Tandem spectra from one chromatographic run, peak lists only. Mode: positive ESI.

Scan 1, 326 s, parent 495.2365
99.0787[6]
147.1164[7]
221.1545[5]
255.1704[5]
351.1581[6]
397.2692[100]
398.2698[12]
492.2653[9]
493.2418[8]
493.2976[11]

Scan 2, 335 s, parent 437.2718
199.1485[19]
355.2610[100]
373.2722[22]
393.2049[15]
409.1758[47]
411.2161[32]
427.1887[31]
428.2656[18]
435.2618[25]
437.2656[26]

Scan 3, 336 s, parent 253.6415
125.0971[17]
160.1241[12]
182.1044[13]
224.1199[23]
233.1316[28]
234.1260[20]
241.0904[16]
242.1308[100]
242.1960[11]
251.1356[18]

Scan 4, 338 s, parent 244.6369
81.0710[11]
169.0698[9]
170.0786[9]
191.0975[5]
197.1065[5]
206.1118[5]
215.1180[12]
224.1236[48]
233.1293[93]
242.1331[100]

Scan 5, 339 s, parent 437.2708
81.0681[15]
353.1959[22]
355.2619[100]
356.2631[28]
391.2320[17]
409.1859[16]
427.1931[26]
429.2314[20]
435.2371[23]
435.2863[24]

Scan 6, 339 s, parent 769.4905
159.1146[5]
245.1548[6]
279.2317[29]
280.2346[5]
355.2615[100]
356.2663[33]
357.2700[5]
373.2723[84]
374.2762[17]
391.2801[14]

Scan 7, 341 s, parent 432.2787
145.0995[5]
355.2559[13]
356.2651[6]
373.2784[10]
395.2918[11]
397.3036[9]
413.3068[40]
414.3069[14]
415.3161[16]
432.2775[100]

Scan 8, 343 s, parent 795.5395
311.1978[6]
333.2213[2]
355.2595[11]
369.2400[26]
370.2446[4]
373.2733[7]
387.2520[100]
388.2535[23]
389.2592[4]
409.2328[3]

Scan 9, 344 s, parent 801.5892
355.2626[100]
356.2650[25]
357.2722[7]
373.2733[92]
374.2753[28]
387.2529[9]
391.2806[11]
392.2875[5]
409.2334[7]
801.5894[5]

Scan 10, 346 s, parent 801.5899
355.2620[90]
356.2683[17]
357.2777[61]
358.2787[12]
373.2727[100]
374.2758[23]
391.2819[25]
409.2337[16]
409.2971[13]
801.5848[14]

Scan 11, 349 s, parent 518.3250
401.3384[8]
413.2303[7]
431.2502[11]
449.2565[12]
467.2658[16]
468.2701[6]
495.2630[14]
515.2902[10]
516.3027[5]
518.3247[100]

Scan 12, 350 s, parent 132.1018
86.0979[100]
91.0570[11]
122.0192[5]
132.0988[67]

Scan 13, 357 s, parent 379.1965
93.0715[24]
165.1236[25]
174.8716[17]
229.0931[17]
247.1653[18]
359.2758[17]
361.1819[19]
377.2350[23]
377.2792[18]
379.1924[100]

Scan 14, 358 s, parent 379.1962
81.0719[22]
127.0761[18]
129.1067[19]
135.1181[19]
213.0921[29]
223.1667[17]
253.2024[18]
331.2183[22]
377.2265[40]
379.1947[100]

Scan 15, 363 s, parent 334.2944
81.0737[30]
83.0848[19]
95.0852[19]
179.1105[20]
244.0996[18]
246.1259[19]
279.2417[29]
289.1788[26]
316.2815[20]
334.2971[100]

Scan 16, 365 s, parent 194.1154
107.0871[12]
134.1491[23]
135.0458[48]
139.0307[9]
164.9834[19]
194.1139[100]

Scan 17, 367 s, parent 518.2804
271.2073[28]
353.2468[29]
355.2620[25]
413.2370[64]
414.2412[22]
431.2419[69]
449.2550[37]
467.2672[61]
495.2637[100]
496.2579[23]

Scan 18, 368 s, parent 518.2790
131.0850[35]
353.2453[67]
371.2592[47]
389.2795[48]
395.2250[34]
413.2380[67]
431.2454[78]
449.2600[57]
467.2698[41]
495.2559[100]

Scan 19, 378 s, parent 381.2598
107.0517[10]
109.0991[9]
135.1144[18]
245.1503[9]
309.2197[14]
350.9308[12]
361.2740[11]
379.2074[9]
379.2611[20]
381.2595[100]

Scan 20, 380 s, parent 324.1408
83.0835[58]
155.0315[93]
163.0751[59]
237.0813[49]
254.1557[68]
277.1437[97]
293.1632[49]
302.1094[61]
302.6872[49]
324.1378[100]

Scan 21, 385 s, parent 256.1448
81.0736[32]
93.0686[28]
191.0997[34]
194.0632[25]
197.1047[47]
206.1195[23]
215.1117[37]
224.1281[76]
233.1284[100]
245.1356[47]

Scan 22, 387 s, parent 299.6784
159.1202[18]
178.0936[10]
214.1175[10]
215.1199[20]
247.1469[34]
256.1486[100]
265.1525[54]
274.1605[18]
280.2670[12]
286.1696[16]

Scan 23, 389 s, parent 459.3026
95.0875[50]
145.0975[53]
189.1247[79]
339.2219[59]
383.2969[52]
413.2626[56]
427.3503[56]
441.3099[56]
444.3441[49]
457.2710[100]

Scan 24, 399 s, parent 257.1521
93.0711[11]
109.1008[12]
207.1224[11]
216.1261[18]
225.1322[100]
234.1393[76]
237.1416[23]
243.1413[18]
246.1443[36]
255.1500[24]

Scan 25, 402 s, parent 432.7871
357.2791[100]
358.2797[22]
403.2720[44]
412.2712[97]
412.7751[33]
413.2356[37]
414.2417[22]
421.2789[90]
421.7785[39]
431.2456[79]

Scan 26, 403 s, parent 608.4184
357.2797[100]
358.2791[20]
395.2247[11]
413.2359[31]
431.2449[39]
432.2486[14]
449.2566[41]
467.2693[18]
468.2692[13]
608.4179[73]

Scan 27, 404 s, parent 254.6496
109.1021[37]
177.0854[30]
178.0910[25]
184.0884[41]
216.1266[20]
225.1320[91]
233.1503[32]
234.1345[100]
242.1388[26]
243.1389[21]

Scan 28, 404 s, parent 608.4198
357.2764[77]
358.2809[21]
395.2284[12]
413.2341[17]
431.2451[31]
432.2454[12]
449.2548[45]
467.2731[15]
599.4142[15]
608.4224[100]

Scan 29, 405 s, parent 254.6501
137.0514[18]
170.0761[25]
175.0782[15]
193.0957[19]
198.1111[35]
216.1198[15]
225.1303[100]
234.1361[79]
237.1427[32]
243.1426[48]

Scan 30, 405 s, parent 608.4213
357.2783[100]
358.2775[28]
395.2208[12]
413.2342[33]
431.2458[36]
447.2394[12]
449.2552[61]
450.2559[15]
467.2640[17]
608.4195[87]

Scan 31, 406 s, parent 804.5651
329.2436[14]
357.2771[40]
358.2818[9]
410.3268[14]
413.2647[15]
415.2805[100]
416.2846[27]
433.2895[17]
608.4201[12]
608.9228[16]

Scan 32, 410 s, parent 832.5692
299.2567[43]
300.2636[9]
357.2768[25]
383.2947[6]
401.3037[9]
419.3150[8]
422.2643[7]
437.1942[8]
440.2761[100]
441.2793[19]

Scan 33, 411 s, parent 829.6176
268.2608[8]
299.2551[42]
357.2764[53]
358.2800[14]
383.2923[14]
401.3013[14]
419.3159[15]
437.1943[12]
440.2771[100]
441.2796[14]

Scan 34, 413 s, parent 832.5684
299.2577[25]
300.2593[6]
300.2905[4]
357.2766[12]
358.2785[4]
401.3036[3]
422.2659[7]
437.1964[5]
440.2757[100]
441.2788[22]

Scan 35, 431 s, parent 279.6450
95.0868[92]
104.1069[38]
118.9193[23]
154.9411[19]
162.9447[20]
181.0235[25]
184.0706[100]
199.0819[19]
240.0985[19]
268.1252[18]

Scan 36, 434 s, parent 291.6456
136.9326[96]
138.9395[82]
145.0676[60]
149.0257[55]
167.0440[62]
184.0707[100]
192.1871[55]
204.0090[56]
242.1212[56]
247.1875[64]

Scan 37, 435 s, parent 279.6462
104.1079[100]
107.0820[45]
137.1301[41]
158.0405[39]
172.9531[39]
175.1079[43]
180.9562[54]
184.0796[42]
247.0866[63]
262.1195[50]

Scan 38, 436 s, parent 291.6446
86.0940[63]
107.0869[63]
154.9966[63]
162.0844[80]
198.9630[66]
240.1040[90]
241.0930[73]
261.1314[100]
285.1807[63]
289.9133[73]

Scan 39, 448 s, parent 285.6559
147.1142[55]
163.0553[38]
184.0711[100]
223.0160[48]
240.0988[67]
255.8213[40]
266.2796[39]
267.2362[36]
277.1455[48]
284.0538[33]

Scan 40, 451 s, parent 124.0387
116.9699[4]
124.0397[100]

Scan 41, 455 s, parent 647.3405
98.9833[11]
109.0265[8]
207.0043[21]
243.0265[7]
281.0399[16]
313.2666[6]
317.0607[100]
318.0609[10]
629.3278[13]
645.4161[7]

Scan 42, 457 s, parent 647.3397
109.0283[8]
173.0200[9]
207.0036[26]
243.0229[9]
281.0419[14]
317.0627[100]
318.0645[12]
318.2131[7]
629.3275[6]
645.4161[9]

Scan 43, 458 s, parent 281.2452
81.0698[98]
97.1022[82]
136.9305[65]
154.9430[72]
172.9448[61]
192.9539[60]
228.9765[62]
263.2337[73]
271.1291[54]
281.2488[100]

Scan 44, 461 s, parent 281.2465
83.0884[70]
136.9309[87]
154.9413[80]
167.0192[46]
172.9457[100]
180.9585[49]
184.0709[62]
228.9801[95]
240.0993[90]
279.1581[48]

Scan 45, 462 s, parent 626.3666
243.0257[9]
286.0678[72]
292.3010[19]
293.2954[8]
313.2692[6]
343.1903[6]
390.2741[8]
534.3141[23]
608.3618[8]
626.3666[100]

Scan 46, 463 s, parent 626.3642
225.0082[9]
286.0679[100]
291.0007[9]
292.2923[21]
310.3075[10]
534.3079[15]
542.3205[11]
608.3453[13]
624.3949[12]
626.3694[85]

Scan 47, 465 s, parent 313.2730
83.0900[49]
85.0978[22]
192.0420[22]
207.0940[21]
244.0592[21]
294.2481[43]
296.3018[30]
302.1878[23]
311.3160[61]
313.2694[100]

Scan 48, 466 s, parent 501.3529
125.0616[5]
231.0950[5]
313.2693[17]
443.2618[5]
459.2487[11]
498.3447[5]
499.3011[9]
499.3460[9]
499.3756[8]
501.3546[100]

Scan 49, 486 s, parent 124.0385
80.0486[6]
124.0396[100]

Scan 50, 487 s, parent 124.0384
122.0324[7]
124.0388[100]

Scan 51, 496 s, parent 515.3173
191.0485[4]
191.1497[3]
327.2890[3]
339.2881[5]
340.2919[17]
512.4343[5]
513.2576[4]
513.3138[5]
513.4460[3]
515.3194[100]

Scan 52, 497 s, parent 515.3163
98.9840[5]
155.0087[7]
269.1871[4]
339.2869[6]
340.2931[9]
341.2967[7]
481.2824[4]
482.3279[5]
513.3234[6]
515.3187[100]

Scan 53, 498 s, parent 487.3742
98.9864[5]
122.1049[5]
313.2772[5]
342.3159[5]
343.3152[15]
361.2691[8]
469.3157[7]
484.3179[8]
485.3188[11]
487.3730[100]

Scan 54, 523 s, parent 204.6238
95.0863[10]
111.1170[7]
121.1042[11]
123.1190[8]
131.0003[28]
149.0135[28]
167.0193[42]
184.1101[29]
193.1170[100]
202.1192[13]

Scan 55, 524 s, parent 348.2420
122.9352[12]
149.0087[11]
203.0115[10]
311.1842[46]
311.2639[14]
313.1920[14]
329.1909[13]
329.2719[19]
330.2078[10]
348.2443[100]

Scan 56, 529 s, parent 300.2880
165.2119[10]
257.2125[9]
258.2824[7]
264.9684[10]
281.2451[9]
282.2689[11]
283.2479[8]
283.2784[10]
298.1668[8]
300.2851[100]

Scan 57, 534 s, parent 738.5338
121.1057[14]
126.0214[29]
208.0629[19]
337.2493[30]
355.2579[14]
462.2663[42]
480.2750[100]
481.2790[16]
498.2849[46]
557.3019[14]

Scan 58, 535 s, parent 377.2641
81.0730[3]
186.9954[2]
243.1733[1]
337.2017[3]
340.2312[1]
341.1966[2]
361.2739[2]
374.7572[13]
375.2583[5]
377.2646[100]

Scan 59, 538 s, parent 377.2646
76.9484[2]
131.0016[2]
167.0240[2]
243.1442[4]
337.2096[3]
374.7604[13]
375.2590[7]
375.2918[2]
375.7548[4]
377.2658[100]

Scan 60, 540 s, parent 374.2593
112.0300[18]
149.0104[45]
167.1032[16]
206.1452[16]
223.1135[14]
263.2344[13]
321.1583[15]
337.2037[23]
372.2639[15]
374.2582[100]

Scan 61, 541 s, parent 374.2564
81.0710[6]
95.0866[5]
189.1633[5]
245.2258[5]
263.2315[9]
264.2377[4]
337.2020[15]
338.2032[6]
355.2170[5]
374.2565[100]

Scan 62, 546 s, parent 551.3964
197.1171[6]
243.1425[7]
319.1917[6]
337.2029[21]
338.2083[8]
374.2578[100]
374.7567[31]
375.2563[10]
393.2265[6]
551.3929[16]

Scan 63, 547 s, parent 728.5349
243.1428[1]
337.2033[4]
374.2574[19]
374.7561[9]
375.2583[3]
377.2644[100]
378.2682[20]
551.3968[13]
551.8953[6]
552.4026[2]

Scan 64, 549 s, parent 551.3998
131.0021[7]
206.1243[9]
313.2741[8]
337.2049[35]
338.2042[9]
374.2570[100]
374.7562[40]
375.2609[12]
549.3763[9]
551.3990[15]

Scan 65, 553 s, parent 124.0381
122.0259[6]
124.0386[100]

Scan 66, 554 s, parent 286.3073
157.2032[16]
158.0951[13]
168.0612[11]
189.9711[15]
236.1245[13]
251.2050[9]
253.1312[13]
255.1485[9]
284.3383[12]
286.3063[100]

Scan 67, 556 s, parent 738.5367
126.0208[57]
171.1158[16]
337.2541[15]
355.2587[30]
462.2632[34]
480.2750[100]
481.2785[33]
498.2804[33]
499.2875[16]
736.4917[20]

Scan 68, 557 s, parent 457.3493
95.0872[6]
165.0914[6]
179.1449[5]
197.1362[6]
246.1528[5]
258.1609[5]
335.1509[5]
455.2481[7]
455.3495[10]
457.3459[100]

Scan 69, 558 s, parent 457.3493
81.0701[6]
154.1203[5]
187.1223[7]
225.1932[6]
351.1872[6]
442.3857[6]
455.2792[6]
455.3449[8]
455.4118[9]
457.3484[100]

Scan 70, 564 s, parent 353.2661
120.0818[11]
155.1777[12]
173.9153[11]
203.1793[9]
217.0199[10]
238.1984[9]
280.1981[11]
350.7542[14]
351.2629[10]
353.2649[100]

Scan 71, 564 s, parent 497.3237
97.1022[9]
98.9844[22]
155.0093[100]
173.0211[38]
229.0483[49]
423.2871[14]
454.3379[10]
494.3143[10]
495.3039[14]
495.3431[19]

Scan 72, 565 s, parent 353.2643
81.0711[7]
125.0215[6]
221.0829[5]
297.2401[5]
312.2365[5]
319.6843[5]
329.1631[16]
351.2522[7]
351.2787[9]
353.2631[100]

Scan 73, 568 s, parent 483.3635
89.9772[1]
115.0357[8]
205.1207[1]
207.1351[1]
350.7513[1]
399.2401[1]
481.1114[1]
481.2970[2]
481.3636[16]
483.3625[100]

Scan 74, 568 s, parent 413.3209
81.0707[6]
149.1034[4]
189.1632[6]
201.1594[4]
295.1900[5]
319.1440[5]
331.2157[14]
352.2063[5]
353.2679[5]
413.3214[100]

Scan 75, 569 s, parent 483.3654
115.0362[4]
179.0667[2]
191.1001[2]
197.0830[2]
313.2717[3]
350.2522[2]
365.2261[2]
481.2699[4]
481.3644[14]
483.3638[100]

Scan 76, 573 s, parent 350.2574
112.0271[14]
119.0827[10]
149.0108[16]
295.1910[11]
313.2024[19]
313.2708[18]
331.2143[44]
331.2855[13]
348.2560[9]
350.2562[100]

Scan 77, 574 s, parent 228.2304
95.0830[7]
112.0264[7]
151.0065[5]
153.0080[5]
167.1071[5]
170.9982[5]
181.1003[6]
212.1241[5]
213.1358[10]
228.2290[100]

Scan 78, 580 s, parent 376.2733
97.1023[14]
112.0293[22]
131.0038[13]
143.9901[10]
224.1265[12]
265.2537[15]
283.2604[13]
339.2189[24]
357.2278[13]
376.2704[100]

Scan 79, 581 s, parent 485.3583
166.0938[4]
191.1016[9]
197.0768[7]
262.1564[6]
290.1833[5]
321.2775[14]
482.3572[5]
483.2866[5]
483.3578[26]
485.3557[100]

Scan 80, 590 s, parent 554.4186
121.1010[5]
244.1496[16]
304.1531[5]
321.2098[8]
339.2180[18]
357.2298[11]
376.2727[100]
376.7738[46]
377.2738[10]
554.4169[17]

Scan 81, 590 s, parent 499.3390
98.9851[2]
140.0674[27]
148.9692[2]
279.1544[3]
407.2103[2]
413.2132[2]
497.2798[6]
497.3198[7]
497.3552[6]
499.3383[100]

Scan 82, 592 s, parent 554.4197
223.0489[6]
244.1487[17]
339.2226[21]
340.2232[7]
357.2245[8]
376.2703[100]
376.7733[59]
377.2783[10]
377.7775[4]
551.3849[6]

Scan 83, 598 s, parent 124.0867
80.0491[6]
84.9618[6]
98.9862[9]
106.0270[3]
124.0845[100]

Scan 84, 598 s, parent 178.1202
119.0454[12]
121.1008[7]
122.0688[7]
149.0173[12]
178.1236[100]

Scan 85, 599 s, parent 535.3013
142.0270[1]
189.1538[1]
278.2209[1]
361.2363[2]
502.3994[2]
518.4305[2]
532.3711[3]
533.2860[1]
533.3818[10]
535.3008[100]

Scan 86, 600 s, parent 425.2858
109.1010[2]
149.0944[2]
163.1087[1]
165.0896[19]
175.1127[1]
191.1038[2]
203.0969[1]
205.1225[3]
345.2789[1]
425.2846[100]

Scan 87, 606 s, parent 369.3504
133.1028[18]
147.1107[15]
166.9448[15]
203.1777[28]
207.0402[16]
229.1852[23]
310.1530[15]
314.2943[25]
367.1780[14]
369.3459[100]

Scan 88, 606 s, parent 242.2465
83.0817[8]
171.0931[8]
186.1274[7]
196.1394[8]
197.1391[10]
198.1341[8]
199.1400[9]
223.1464[10]
224.1562[15]
242.2445[100]

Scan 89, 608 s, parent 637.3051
147.1149[13]
163.0165[5]
227.0428[6]
337.0233[23]
393.0855[14]
525.1807[16]
526.1746[6]
581.2413[54]
582.2446[17]
637.3033[100]

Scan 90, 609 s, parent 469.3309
85.0293[14]
187.0357[38]
188.0373[14]
188.0690[18]
204.1161[9]
399.3619[9]
449.3004[11]
467.3065[16]
467.3663[24]
469.3328[100]

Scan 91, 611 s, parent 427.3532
109.1143[9]
121.0996[8]
123.1176[12]
149.0918[11]
165.0909[95]
166.0922[11]
177.0958[14]
205.1228[26]
425.2841[11]
427.3595[100]

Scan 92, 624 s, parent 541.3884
224.0626[6]
297.0822[4]
355.0727[5]
356.0685[7]
373.0974[5]
523.3677[4]
538.2878[5]
538.3962[5]
539.3723[24]
541.3836[100]

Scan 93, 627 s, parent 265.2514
83.0853[7]
95.0834[13]
97.1035[8]
107.0843[14]
109.1028[9]
158.0174[8]
179.1767[8]
191.1742[9]
247.2456[11]
265.2537[100]

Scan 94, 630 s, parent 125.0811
80.0500[20]
83.0650[100]
107.0810[42]
115.9588[23]
116.9708[33]

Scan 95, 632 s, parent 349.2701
95.0836[2]
99.0795[2]
181.1003[2]
192.1085[2]
259.2285[2]
279.1228[2]
307.2323[2]
347.2459[3]
347.3179[2]
349.2677[100]

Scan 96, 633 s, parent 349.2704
124.0827[3]
153.0907[3]
164.1329[2]
194.0124[3]
200.0099[3]
203.0445[3]
256.1311[2]
347.0977[3]
347.2713[3]
349.2702[100]

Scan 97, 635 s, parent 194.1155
127.9594[6]
135.0439[26]
148.1167[5]
194.1147[100]

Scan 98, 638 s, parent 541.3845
189.1201[6]
191.1016[6]
236.1099[6]
291.1886[6]
324.2724[6]
525.3832[8]
526.3868[6]
539.2931[7]
539.3673[44]
541.3806[100]

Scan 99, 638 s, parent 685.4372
159.0923[7]
215.1361[9]
279.2346[6]
611.3569[6]
682.4818[21]
683.0546[6]
683.4142[7]
683.4921[14]
683.5598[6]
685.4374[100]

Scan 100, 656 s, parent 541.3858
219.1682[7]
284.2928[7]
288.1500[8]
504.4137[12]
538.3867[7]
538.5224[9]
538.9726[7]
539.3701[38]
539.6819[8]
541.3846[100]

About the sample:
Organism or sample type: Mus musculus
Instrument: maXis
Preparation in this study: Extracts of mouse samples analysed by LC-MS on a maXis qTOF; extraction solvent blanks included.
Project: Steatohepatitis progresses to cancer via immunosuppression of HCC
